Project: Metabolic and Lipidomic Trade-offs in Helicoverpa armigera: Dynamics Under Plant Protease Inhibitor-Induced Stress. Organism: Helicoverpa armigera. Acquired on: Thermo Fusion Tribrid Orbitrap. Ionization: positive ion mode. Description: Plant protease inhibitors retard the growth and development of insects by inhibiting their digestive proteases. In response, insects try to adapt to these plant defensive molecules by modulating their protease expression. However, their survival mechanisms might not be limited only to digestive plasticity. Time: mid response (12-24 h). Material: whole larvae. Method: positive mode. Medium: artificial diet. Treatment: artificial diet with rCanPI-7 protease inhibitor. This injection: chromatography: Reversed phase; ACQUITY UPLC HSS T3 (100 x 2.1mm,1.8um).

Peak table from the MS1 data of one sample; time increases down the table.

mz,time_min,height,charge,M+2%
936.804,14.87,9.2e5,-,-
225.450,14.87,6.0e5,-,-
225.453,14.87,5.3e5,-,-
882.509,14.93,7.4e5,-,-
867.165,14.93,6.9e5,-,-
883.525,14.93,4.3e5,-,-
212.192,14.93,3.6e5,-,-
225.199,14.95,1.2e6,2,-
929.824,14.95,1.1e6,-,-
874.709,14.95,1.1e6,1,-
852.784,14.95,1.1e6,-,-
853.728,14.95,1.0e6,1,-
218.946,14.95,1.0e6,-,-
974.878,14.95,1.0e6,1,-
948.858,14.95,7.9e5,1,-
1012.867,14.95,5.6e5,-,-
219.197,14.95,3.9e5,-,-
963.821,14.95,3.6e5,-,-
901.724,14.98,3.7e5,-,-
1000.893,15.04,8.1e5,1,-
844.681,15.04,3.7e5,-,-
941.834,15.04,3.3e5,-,-
603.536,15.12,1.1e6,1,-
219.202,15.12,7.0e5,-,-
850.835,15.12,6.0e5,-,-
938.818,15.12,5.1e5,1,-
219.453,15.12,4.3e5,-,-
222.416,15.12,1.6e5,-,-
212.946,15.12,1.1e5,-,-
219.199,15.15,1.0e6,2,-
219.450,15.15,6.5e5,-,-
225.703,15.15,6.2e5,-,-
903.752,15.15,5.0e5,-,-
225.706,15.15,4.4e5,-,-
225.953,15.15,4.0e5,-,-
907.832,15.15,3.9e5,-,-
551.504,15.15,3.3e5,-,-
225.957,15.15,3.1e5,-,-
212.695,15.15,2.1e5,-,-
1014.883,15.18,3.3e5,-,-
933.790,15.21,4.5e5,-,-
932.844,15.21,4.1e5,-,-
964.834,15.21,3.7e5,1,-
910.917,15.21,2.0e5,-,-
1002.907,15.24,1.1e6,1,-
976.891,15.24,5.3e5,1,-
884.807,15.24,2.3e5,-,-
949.745,15.30,3.4e5,-,-
921.791,15.30,2.7e5,-,-
975.761,15.30,2.6e5,-,-
885.567,15.30,2.1e5,-,-
923.749,15.30,1.7e5,-,-
312.165,15.30,1.6e5,-,-
895.775,15.32,5.1e5,-,-
877.727,15.32,2.0e5,-,-
857.750,15.32,1.7e5,-,-
475.406,15.32,1.6e5,-,-
878.858,15.35,6.1e5,-,-
968.864,15.35,3.7e5,1,-
606.555,15.35,2.5e5,-,-
614.485,15.35,9.5e4,-,-
904.780,15.38,1.1e6,-,-
904.766,15.38,4.0e5,-,-
905.767,15.38,3.8e5,-,-
226.206,15.38,3.5e5,2,-
219.703,15.38,3.4e5,-,-
219.706,15.38,2.8e5,-,-
226.210,15.38,2.5e5,-,-
878.868,15.41,1.1e6,-,-
878.883,15.41,4.2e5,-,-
951.759,15.41,2.8e5,1,-
579.536,15.41,2.5e5,-,-
1042.914,15.41,2.4e5,1,-
1179.028,15.41,2.4e5,1,-
226.457,15.41,2.0e5,-,-
941.839,15.41,2.0e5,-,-
219.954,15.41,1.9e5,-,-
219.957,15.41,1.5e5,-,-
226.461,15.41,1.3e5,-,-
605.551,15.44,3.5e5,-,-
878.745,15.44,2.1e5,-,-
967.854,15.44,1.9e5,-,-
1126.996,15.44,1.5e5,-,-
232.962,15.44,7.9e4,-,-
1004.922,15.47,5.4e5,1,-
887.827,15.47,3.3e5,-,-
804.781,15.47,2.8e5,-,-
1060.986,15.47,1.3e5,-,-
438.379,15.47,1.3e5,-,-
930.780,15.47,1.1e5,-,-
978.909,15.50,2.6e5,1,-
1087.002,15.50,1.8e5,-,-
1030.940,15.50,1.5e5,1,-
1016.897,15.50,1.3e5,-,-
857.759,15.53,2.1e5,1,49
1128.001,15.53,9.2e4,-,-
982.882,15.56,1.1e6,1,-
867.823,15.56,6.6e5,1,-
886.824,15.56,6.1e5,-,-
977.777,15.56,3.3e5,-,-
